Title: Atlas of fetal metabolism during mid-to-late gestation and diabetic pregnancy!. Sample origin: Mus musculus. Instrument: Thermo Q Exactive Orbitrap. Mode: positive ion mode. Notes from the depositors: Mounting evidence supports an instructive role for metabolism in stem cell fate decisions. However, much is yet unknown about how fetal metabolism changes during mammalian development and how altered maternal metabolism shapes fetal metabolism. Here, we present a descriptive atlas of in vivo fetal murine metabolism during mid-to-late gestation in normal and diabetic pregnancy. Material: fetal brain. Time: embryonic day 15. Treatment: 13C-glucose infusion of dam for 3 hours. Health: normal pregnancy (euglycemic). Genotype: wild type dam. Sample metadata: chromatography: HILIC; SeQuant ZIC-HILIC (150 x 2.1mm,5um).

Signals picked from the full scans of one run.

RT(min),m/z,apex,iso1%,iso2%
26.58,460.0324,4.3e3,-,-
26.58,193.1580,3.6e3,-,-
26.64,174.1846,5.2e3,-,-
26.64,194.1284,4.8e3,-,-
26.64,120.0806,4.3e3,-,-
26.64,268.1026,4.3e3,-,-
26.64,343.2040,4.2e3,-,-
26.64,184.0725,3.4e3,-,-
26.70,200.2364,7.7e3,-,-
26.76,186.2210,3.6e4,16,-
26.76,158.1898,3.3e4,-,-
26.76,212.0730,7.9e3,-,-
26.76,214.2159,6.1e3,-,-
26.81,327.0761,5.4e3,-,-
26.81,247.2256,4.4e3,-,-
26.81,331.1846,4.4e3,-,-
26.81,210.0711,4.0e3,-,-
26.81,199.0961,3.8e3,-,-
26.81,262.9424,3.8e3,-,-
26.81,340.0396,3.6e3,-,-
26.87,91.0544,6.0e3,-,-
26.87,452.3924,4.3e3,-,-
26.87,116.1069,4.1e3,-,-
26.93,212.0101,2.7e4,-,-
27.10,171.1198,7.3e3,-,-
27.10,223.1680,4.3e3,-,-
27.10,171.1230,4.1e3,-,-
27.10,164.1357,3.8e3,-,-
27.16,196.1325,4.2e3,-,-
27.22,212.0593,4.3e4,-,-
27.22,194.1284,4.3e3,-,-
27.22,140.0701,4.2e3,-,-
27.22,149.0593,3.7e3,-,-
27.22,232.0391,3.6e3,-,-
27.22,138.0909,3.6e3,-,-
27.28,380.3349,3.5e3,-,-
27.34,212.1284,4.4e4,-,-
27.34,171.1197,7.2e3,-,-
27.34,209.1935,4.4e3,-,-
27.34,190.1158,4.1e3,-,-
27.34,252.2058,4.0e3,-,-
27.34,246.1690,3.6e3,-,-
27.40,212.1197,4.8e3,-,-
27.46,421.1980,3.7e3,-,-
27.51,309.1793,4.5e3,-,-
27.51,143.0697,4.2e3,-,-
27.62,226.1584,4.3e3,-,-
27.62,294.1318,4.2e3,-,-
